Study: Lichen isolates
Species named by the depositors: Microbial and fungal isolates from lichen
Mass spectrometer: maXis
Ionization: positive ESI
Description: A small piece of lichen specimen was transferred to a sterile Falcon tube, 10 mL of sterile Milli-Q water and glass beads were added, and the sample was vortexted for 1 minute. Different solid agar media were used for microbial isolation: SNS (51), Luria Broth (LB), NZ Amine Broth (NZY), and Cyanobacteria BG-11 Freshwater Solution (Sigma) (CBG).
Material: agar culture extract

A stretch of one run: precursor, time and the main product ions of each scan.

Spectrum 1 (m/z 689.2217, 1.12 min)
# vs 50-100%
689.2115
# s 15-50%
527.1575
# m 4-15%
686.3599, 686.2212, 686.1827, 528.1554, 509.1517, 487.1754, 464.1945, 378.1126, 365.1129, 347.0936, 329.1457, 325.1167, 281.0816, 272.0656, 263.0609, 227.1037, 199.0680, 192.0682, 166.1006, 163.0634

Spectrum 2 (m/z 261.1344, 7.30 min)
# vs 50-100%
261.1304
# m 4-15%
256.8904, 250.1060, 243.1393, 240.1105, 233.0726, 217.0530, 214.8885, 196.1670, 190.1195, 183.0443, 179.1367, 172.0060, 158.0741, 147.1155, 131.0690, 130.0933, 120.9239, 112.0769, 111.9337, 110.0257, 96.9741

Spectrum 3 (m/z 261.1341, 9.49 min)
# vs 50-100%
261.1313
# m 4-15%
242.0446, 235.8651, 233.1695, 216.1358, 198.9670, 198.8772, 176.9693, 171.9901, 146.0550, 120.0792

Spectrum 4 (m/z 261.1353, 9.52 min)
# vs 50-100%
258.1486, 244.0927, 243.1700, 239.0659, 216.1477, 177.0356, 161.8194, 136.1459, 131.9521, 120.0782, 108.8534
# s 15-50%
230.9230, 214.1887, 207.0315, 188.1411, 176.9932, 171.9928, 170.9087, 163.1005, 142.9877, 122.0799, 109.9004

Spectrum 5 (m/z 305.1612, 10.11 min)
# vs 50-100%
303.2176, 289.1520, 287.1272, 285.2854, 278.9140, 275.0385, 257.8898, 252.9215, 245.8966, 244.0307, 242.1285, 241.0242, 237.8705, 229.0699, 223.0195, 218.8924, 207.1119, 186.8879, 182.9177, 174.0008, 156.0835, 107.0482

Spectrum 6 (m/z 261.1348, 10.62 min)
# vs 50-100%
261.1309
# m 4-15%
213.1357, 205.8106, 204.9691, 171.9799, 154.9195, 115.9681

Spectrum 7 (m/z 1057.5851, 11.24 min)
# vs 50-100%
1041.5054, 1040.5422, 929.5084, 323.1398, 316.1629, 212.1049
# s 15-50%
1041.5652, 1030.5526, 1008.4924, 914.5279, 795.4150, 784.4121, 764.7318, 653.4286, 652.4109, 650.2647, 635.3593, 538.3004, 493.3128, 441.3063, 392.1621, 173.0830

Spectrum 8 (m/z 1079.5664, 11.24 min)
# vs 50-100%
1077.0189, 1076.1665, 1061.2329, 1059.6505, 1017.3097, 992.1698, 958.0259, 956.5296, 955.0651, 933.6221, 917.9799, 870.4600, 697.9324, 573.1807, 548.7601, 548.2578, 476.3139, 439.1812, 290.0279, 277.1118
# s 15-50%
1051.5441

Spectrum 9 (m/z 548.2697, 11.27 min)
# vs 50-100%
539.7543, 534.2750, 533.2392, 531.2452, 530.2357, 526.2419, 524.7462, 522.2048, 517.2392, 516.2818, 478.7362, 412.1890, 406.1461, 392.6908, 389.1131, 387.1800, 331.1746, 321.1642, 311.1038, 245.0762
# s 15-50%
515.2467, 459.7670

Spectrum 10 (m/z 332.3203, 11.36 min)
# vs 50-100%
332.3175
# m 4-15%
330.7692, 312.9145, 308.8617, 293.1478, 275.8806, 274.9624, 271.2851, 270.2800, 267.8344, 258.8718, 250.9753, 244.9299, 224.0638, 217.0586, 125.0957, 113.0778, 102.0897

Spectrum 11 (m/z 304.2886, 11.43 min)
# vs 50-100%
304.2842
# m 4-15%
256.2621
# w 0-4%
302.2681, 296.0456, 286.2696, 262.9963, 260.7064, 259.2816, 257.2617, 246.8865, 245.9149, 245.8899, 237.8761, 210.1818, 209.1300, 178.0166, 171.9900, 122.0791, 118.0851, 111.1368, 94.0640, 60.9397

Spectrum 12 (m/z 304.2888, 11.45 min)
# vs 50-100%
304.2850
# m 4-15%
302.2613, 257.2643, 256.2622, 245.8996
# w 0-4%
302.2339, 299.7684, 294.3588, 287.1135, 286.7123, 266.0719, 263.8935, 260.8160, 247.7319, 245.0732, 244.8116, 234.0731, 200.9513, 181.0168, 173.0359, 118.0878, 103.9552

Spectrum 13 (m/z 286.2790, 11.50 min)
# vs 50-100%
268.2639
# m 4-15%
277.0154, 270.2701, 269.2691, 268.2186, 268.1958, 268.0817, 263.8718, 258.7178, 247.8663, 244.9795, 220.8753, 218.9332, 209.1098, 208.1468, 204.8435, 194.8336, 190.7712, 147.1586, 147.1176, 118.0822, 100.0778

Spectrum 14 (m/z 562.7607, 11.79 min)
# vs 50-100%
554.2366, 440.6983, 136.0739
# s 15-50%
559.7769, 559.2761, 555.2285, 554.7409, 547.7512, 534.2234, 531.7469, 525.2060, 455.6913, 449.7672, 422.1399, 398.1991, 369.0901, 306.0795, 299.1240, 293.0521, 255.0716, 245.0423, 226.0850

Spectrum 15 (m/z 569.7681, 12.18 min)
# vs 50-100%
566.2878
# s 15-50%
566.8057, 560.7373, 532.2498, 527.2351, 525.2451, 510.7449, 470.6936, 465.6637, 460.1440, 459.8708, 452.7072, 422.6691, 413.1444, 410.7045, 409.2095, 406.1714, 357.1614, 300.0311, 278.1140, 226.2534, 136.0790

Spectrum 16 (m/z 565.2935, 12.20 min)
# vs 50-100%
562.7805, 562.2767
# s 15-50%
563.2759
# m 4-15%
563.7701, 554.2845, 553.7739, 553.2697, 548.2709, 537.2327, 512.2654, 510.9734, 473.7202, 468.2433, 464.7614, 442.1270, 437.2275, 384.7015, 366.2337, 352.1880, 335.7033, 316.0652, 302.1822

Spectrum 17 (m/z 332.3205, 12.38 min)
# vs 50-100%
332.3156
# m 4-15%
330.2371, 284.2936
# w 0-4%
330.0382, 304.9594, 301.7944, 290.8655, 285.2944, 271.1210, 268.8384, 263.1837, 251.2401, 250.8869, 247.1525, 237.9070, 235.0880, 233.2211, 227.9083, 199.8410, 190.1039, 122.0821, 102.0000

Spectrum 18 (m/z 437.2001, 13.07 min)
# vs 50-100%
299.2583
# s 15-50%
421.3580
# m 4-15%
433.1321, 389.4593, 386.8439, 379.1396, 375.2780, 338.7590, 301.2869, 300.2643, 300.1100, 295.3331, 269.2665, 268.0562, 263.2390, 239.1542, 223.1979, 221.1628, 215.9051, 197.2361, 187.1629, 185.0126

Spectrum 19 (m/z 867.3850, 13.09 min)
# vs 50-100%
453.1646
# m 4-15%
691.7058, 456.1857, 455.1718, 454.1697, 451.2763, 336.7691, 200.9515
# w 0-4%
776.0794, 759.1673, 460.1775, 451.8642, 438.1938, 428.4865, 421.0579, 407.1662, 395.3416, 355.9808, 345.2184, 325.0966, 251.0544, 248.8329

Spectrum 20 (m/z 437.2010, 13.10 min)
# vs 50-100%
299.2576
# s 15-50%
300.2599
# m 4-15%
421.3612, 417.2235, 409.7002, 391.7762, 389.6832, 387.6546, 380.3263, 373.2180, 365.7959, 336.2288, 299.1006, 268.2603, 261.7460, 200.7709, 193.8435, 155.0137, 118.1538, 99.0648, 85.0048, 48.0783

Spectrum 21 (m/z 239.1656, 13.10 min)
# vs 50-100%
239.1627
# m 4-15%
237.2570, 231.9102, 222.1109, 170.9219, 158.1942, 140.8681, 140.0284, 133.1116, 133.0841, 111.0385, 97.9782, 76.8797

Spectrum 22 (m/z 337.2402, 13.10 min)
# vs 50-100%
337.2358
# s 15-50%
239.1626
# m 4-15%
335.1676, 317.2496, 299.0799, 253.2065, 240.1656, 195.0758, 183.2059, 173.9536, 167.8369, 127.0332, 122.0606

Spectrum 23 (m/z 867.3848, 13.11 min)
# vs 50-100%
453.1693
# s 15-50%
454.1705
# m 4-15%
456.1768, 455.1706, 453.9820
# w 0-4%
805.5461, 774.7326, 761.8772, 573.7199, 457.2149, 452.9508, 437.1985, 435.8554, 420.2863, 419.4951, 321.8784, 309.8558, 302.2376, 259.7630, 217.0119, 202.7640, 160.8437

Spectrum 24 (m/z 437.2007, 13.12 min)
# vs 50-100%
299.2571
# m 4-15%
418.0527, 414.1917, 398.8987, 395.0324, 394.8030, 373.3059, 368.9732, 364.7950, 364.2858, 344.1080, 338.2129, 334.2641, 331.1855, 300.2653, 268.2872, 252.7535, 223.0935, 164.8462, 155.0630, 145.0729, 145.0249

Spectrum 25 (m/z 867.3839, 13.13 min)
# vs 50-100%
453.1657
# s 15-50%
454.1696
# m 4-15%
785.9344, 455.1677, 446.7130, 437.1895, 158.0013
# w 0-4%
720.5806, 697.7166, 467.7434, 462.8825, 456.1678, 454.4268, 452.8669, 449.7408, 438.1973, 417.6744, 380.8500, 319.2197

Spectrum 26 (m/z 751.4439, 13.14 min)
# vs 50-100%
337.2348
# s 15-50%
437.1989, 338.2394
# m 4-15%
609.7552, 438.1939, 436.2829, 341.3460, 339.2323, 336.1517, 335.6957, 297.9241, 106.9534, 57.8932

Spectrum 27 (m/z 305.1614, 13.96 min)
# vs 50-100%
305.1581
# s 15-50%
303.1409
# w 0-4%
301.8917, 282.1776, 280.7952, 245.8841, 244.1302, 241.1571, 240.1567, 239.1556, 237.7354, 235.9531, 206.9744, 197.8851, 194.8701, 190.8733, 179.9714, 172.8554, 163.0498, 149.0166, 121.9503, 117.8662

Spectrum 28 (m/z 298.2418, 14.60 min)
# vs 50-100%
283.1699, 239.1581, 224.1671
# s 15-50%
279.2427, 273.1040, 265.9580, 257.2442, 248.0513, 242.1781, 239.2350, 236.9164, 231.8977, 228.1908, 196.1668, 192.8773, 182.1565, 178.1229, 123.1156, 122.8772, 106.1193, 96.0745, 80.9977

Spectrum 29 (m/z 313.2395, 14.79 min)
# vs 50-100%
313.2349
# w 0-4%
285.9040, 283.9923, 277.2343, 270.8525, 259.1857, 231.2255, 217.1172, 214.0256, 191.0656, 189.0152, 187.0456, 181.0837, 175.9488, 171.0258, 164.0601, 147.8404, 141.8310, 119.0923, 104.1439, 90.9762, 85.9247

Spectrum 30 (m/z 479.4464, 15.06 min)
# vs 50-100%
479.4397
# s 15-50%
461.4266
# m 4-15%
466.5305, 465.0744, 463.4230, 462.4246, 457.1082, 456.2278, 439.2564, 437.0583, 421.3546, 412.3630, 405.2444, 395.9153, 377.4050, 347.3292, 321.3256, 225.1420, 169.0818, 158.9661, 143.9556, 97.0426

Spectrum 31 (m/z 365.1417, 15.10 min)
# vs 50-100%
365.1363
# m 4-15%
363.3431, 363.2529, 363.1244, 362.8362, 348.2905, 327.2277, 325.9509, 323.7698, 319.3941, 317.1996, 313.0412, 287.8255, 243.0988, 226.9432, 218.1714, 211.1151, 198.0445, 159.0739, 158.9631, 91.9794, 90.9763

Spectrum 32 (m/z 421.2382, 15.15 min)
# vs 50-100%
421.2346
# m 4-15%
419.1801, 418.8394, 408.9718, 385.1784, 383.2416, 377.2279, 370.9072, 340.9498, 321.1519, 305.8263, 305.2905, 304.9984, 260.9708, 230.2585, 165.9934, 162.9094, 160.9196, 147.9884, 146.9829, 145.1068

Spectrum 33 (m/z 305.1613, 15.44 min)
# vs 50-100%
149.0194
# s 15-50%
302.9229, 288.1702, 282.8199, 281.9035, 262.0745, 245.2728, 223.1889, 213.0979, 205.9391, 196.9147, 188.9724, 183.0308, 181.1106, 174.1006, 171.0025, 141.8429, 57.9220, 48.0452

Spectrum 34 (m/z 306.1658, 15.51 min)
# vs 50-100%
149.0216
# s 15-50%
304.2926, 304.1920, 304.1503, 286.7595, 274.7314, 265.1182, 248.1738, 233.2455, 188.0620, 167.0386, 162.8768, 153.1975, 150.0268

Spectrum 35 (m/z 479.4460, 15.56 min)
# vs 50-100%
462.4391, 461.4302
# s 15-50%
477.2311, 463.4353, 461.3563, 424.3905, 421.3582, 415.7529, 405.3847, 325.3117, 322.3390, 321.3207, 311.1989, 284.9290, 271.1639, 235.0821, 226.1452, 201.0755, 179.8539, 168.0767, 125.1053, 120.8954

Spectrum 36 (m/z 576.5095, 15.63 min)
# vs 50-100%
301.1411
# m 4-15%
549.7809, 510.3256, 501.8454, 346.7768, 316.3213, 306.9162, 302.1433, 298.3135, 297.2445, 297.1416, 294.2462, 275.9006, 257.2062, 240.0887, 238.9060, 229.0849, 219.1719, 203.1410, 185.8934, 184.8853, 179.1179

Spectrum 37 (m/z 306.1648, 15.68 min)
# vs 50-100%
306.1603
# s 15-50%
267.9354, 246.7711, 224.1115, 201.9400, 193.8904, 164.0041, 149.0242, 146.9705, 119.9932, 119.9562, 92.9152
# m 4-15%
249.8541, 167.0306

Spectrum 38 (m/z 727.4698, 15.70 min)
# vs 50-100%
727.4601
# m 4-15%
693.1367, 688.6951, 683.0553, 657.0189, 648.2025, 608.0381, 592.7254, 526.3536, 524.8503, 514.2826, 486.1695, 456.3097, 452.9783, 447.2104, 430.2317, 406.0952, 374.9355, 362.9282, 333.7813, 251.0642, 129.9846

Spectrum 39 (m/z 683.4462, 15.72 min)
# vs 50-100%
683.4379
# m 4-15%
681.5951, 637.8669, 628.4069, 620.7022, 612.2372, 598.3432, 571.8685, 554.9094, 551.1089, 515.4749, 509.6621, 498.2732, 481.2106, 421.2510, 419.2354, 390.7143, 385.1830, 351.1577, 337.1537, 329.8408, 264.0218

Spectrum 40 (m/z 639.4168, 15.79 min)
# vs 50-100%
637.5671, 636.9944, 636.6378, 633.1624, 595.8865, 582.3845, 569.0372, 554.3055, 553.3230, 505.6773, 446.8636, 439.1640, 424.7979, 419.2210, 375.1911, 355.0717, 336.9254, 287.1450, 245.0978, 240.1932, 227.1876, 199.0932

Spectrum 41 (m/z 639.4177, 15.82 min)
# vs 50-100%
637.4005, 636.4712, 633.6174, 622.9614, 617.1777, 581.4283, 572.4647, 571.0560, 551.4979, 517.4028, 505.9273, 495.1783, 487.8404, 455.3044, 391.8496, 373.1820, 362.9263, 350.8833, 315.8497, 239.1668, 215.0891, 201.0721

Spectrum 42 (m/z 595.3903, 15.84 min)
# vs 50-100%
568.9609, 553.7207, 546.0619, 526.2735, 509.2723, 502.1966, 462.9427, 448.8682, 417.4012, 401.9648, 388.8574, 355.0865, 351.9319, 348.8435, 319.2903, 302.9049, 301.1374, 231.9156, 200.9537, 199.0987, 184.1090, 135.0009

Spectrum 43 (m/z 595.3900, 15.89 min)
# vs 50-100%
595.3818
# m 4-15%
593.3202, 583.7504, 542.9052, 541.0842, 527.5403, 486.1201, 390.1231, 371.1674, 267.9224, 244.1146, 226.9510, 184.8961, 90.9782
# w 0-4%
593.2572, 592.3123, 567.7570, 400.8970, 371.6545, 345.8878, 345.8027, 281.0519

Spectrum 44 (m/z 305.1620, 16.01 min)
# vs 50-100%
303.2281, 302.9128, 285.2418, 283.9122, 263.2003, 247.9107, 239.7251, 237.8613, 237.1375, 237.0762, 222.8561, 167.9994, 149.0255, 146.9996

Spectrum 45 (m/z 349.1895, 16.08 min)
# vs 50-100%
347.1893, 344.7634, 315.1718, 291.6979, 265.9258, 251.1961, 239.8944

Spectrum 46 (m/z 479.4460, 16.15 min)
# vs 50-100%
463.4398, 461.4281, 421.3625, 225.1398
# s 15-50%
476.2228, 469.9803, 464.4390, 458.9482, 438.0808, 423.3758, 422.3572, 406.3600, 405.2123, 379.8022, 351.0297, 328.3268, 309.1622, 293.1001, 239.1613, 234.0152, 183.9446, 125.1090

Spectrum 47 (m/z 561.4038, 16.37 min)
# vs 50-100%
561.3954
# m 4-15%
531.7679, 531.7129, 525.8136, 513.7573, 501.4308, 430.8501, 426.0301, 425.8822, 377.9388, 284.8618, 244.8925, 217.9628, 158.9661

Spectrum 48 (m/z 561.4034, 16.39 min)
# vs 50-100%
561.3970
# m 4-15%
559.3850, 559.1261, 558.3226, 557.8655, 555.1940, 554.4345, 536.9766, 532.3055, 527.3441, 502.4613, 488.3787, 483.2417, 463.1882, 447.2686, 385.3773, 318.1117, 193.1071, 181.0812, 175.1158
# w 0-4%
559.5168, 427.1280

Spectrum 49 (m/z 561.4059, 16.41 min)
# vs 50-100%
558.3223, 558.1940, 557.0942, 436.3121, 376.8329, 370.3853, 343.2203, 255.1291, 226.9569, 132.1008
# s 15-50%
557.7955, 556.7748, 519.3391, 493.1045, 471.5391, 411.5065, 395.3372, 388.1833, 345.2476, 243.0210, 227.9534, 129.9887

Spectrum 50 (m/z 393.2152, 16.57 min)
# vs 50-100%
391.2322, 373.3636, 351.9251, 350.8879, 293.1784, 289.9905, 233.2181, 184.9014, 179.0699, 173.0803, 151.1132, 150.0337, 52.0760
# s 15-50%
391.1827

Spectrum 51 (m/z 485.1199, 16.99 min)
# vs 50-100%
483.3048, 482.7999, 482.2891, 393.3720, 359.3069, 357.3569, 339.3369, 331.2175, 321.8560, 229.1083, 189.1251, 127.1091
# s 15-50%
483.3871, 474.9586, 453.2854, 441.2753, 440.3322, 420.7461, 416.7786, 367.3075, 290.8243, 119.0356

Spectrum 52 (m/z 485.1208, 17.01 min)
# vs 50-100%
483.3076, 482.7984, 482.2994, 477.3791, 471.8378, 452.2830, 437.4731, 424.2329, 397.8345, 371.1636, 329.2401, 316.1692, 311.3675, 242.9189, 217.0177, 189.1339, 173.0779, 154.9666, 154.0166, 83.0998
# s 15-50%
482.2663, 238.2052

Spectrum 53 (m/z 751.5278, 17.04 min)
# vs 50-100%
751.5166
# m 4-15%
748.5112, 728.0214, 705.7523, 685.0945, 683.4233, 681.4735, 680.3881, 635.0833, 614.0687, 585.3626, 578.0613, 478.7020, 375.3202, 362.9161, 334.9380, 320.2592, 256.1859, 237.2201, 226.9534
# w 0-4%
687.0078, 394.9102

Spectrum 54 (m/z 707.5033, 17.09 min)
# vs 50-100%
705.9368, 699.5369, 687.7168, 567.8943, 563.5060, 528.3082, 512.8012, 498.8846, 409.2849, 371.1629, 343.9139, 339.8181, 337.1523, 277.2211, 242.9373, 229.1329, 227.9565

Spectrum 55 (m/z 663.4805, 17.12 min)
# vs 50-100%
661.4685, 645.4726, 597.1708, 559.1539, 529.3383, 526.9644, 494.3297, 362.9425, 325.1179, 311.3042, 283.2651, 265.9616, 117.1090
# s 15-50%
608.3852, 595.2367, 532.4246, 423.4788, 380.1786

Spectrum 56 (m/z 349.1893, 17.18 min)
# vs 50-100%
335.3006, 335.2789, 330.1360, 306.8986, 258.1038, 163.1182, 157.8238, 154.0955, 132.9921
# s 15-50%
347.1844, 329.2470, 296.1302, 193.0682, 133.0840, 127.0331

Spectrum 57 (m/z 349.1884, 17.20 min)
# vs 50-100%
306.9145, 282.7892, 269.7266, 240.8970, 235.2314, 185.8090, 149.1281
# s 15-50%
335.2891

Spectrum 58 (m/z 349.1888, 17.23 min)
# vs 50-100%
310.2299, 294.3173, 285.1838, 265.9708, 261.9740, 173.0932, 163.1485, 139.8514

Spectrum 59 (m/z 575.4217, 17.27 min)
# vs 50-100%
575.4149
# w 0-4%
555.9674, 555.7656, 552.8651, 552.2475, 546.2025, 541.3247, 531.4374, 527.2841, 523.7936, 517.3635, 483.8057, 452.2700, 422.4267, 374.8921, 346.7915, 331.9793, 324.3718, 322.7142, 268.0852, 242.1438, 158.9626

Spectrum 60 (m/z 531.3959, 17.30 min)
# vs 50-100%
528.9346, 515.2734, 510.1989, 504.2149, 496.3001, 489.7155, 451.0174, 426.9460, 397.2663, 386.7138, 385.3686, 383.4019, 365.8636, 350.7831, 294.2252, 293.1610, 292.1532, 270.9832, 227.9622, 226.9506, 173.0671, 129.9954

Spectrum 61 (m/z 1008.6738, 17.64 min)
# vs 50-100%
685.4562, 568.3904, 455.3065, 441.2706, 439.2407, 342.2216, 245.1828
# s 15-50%
1004.5861, 747.4705, 668.4785, 667.4600, 586.3639, 582.3945, 569.3748, 554.3615, 550.3813, 442.2686, 437.2992, 342.1921, 328.1842, 226.9482, 185.1680

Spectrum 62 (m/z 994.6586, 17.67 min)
# vs 50-100%
994.6525
# s 15-50%
685.4639, 555.3796, 508.3534, 459.2778, 441.2870, 405.2799, 328.1833, 310.1974, 230.1207, 227.1712
# m 4-15%
992.8907, 554.3713, 455.2736, 442.3066, 413.3036, 401.9296, 342.2045, 328.2148, 309.0676, 245.1926, 65.9726

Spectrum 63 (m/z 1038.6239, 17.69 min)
# vs 50-100%
1034.5588, 1022.6133, 1021.6143, 1020.6057, 1017.6348, 1016.6307, 996.3884, 977.0452, 941.5946, 678.5000, 636.8955, 567.5109, 554.2237, 371.4093
# s 15-50%
1031.8872, 1002.9581, 950.1520, 726.4437, 645.2051, 499.2543, 269.9626, 226.9422
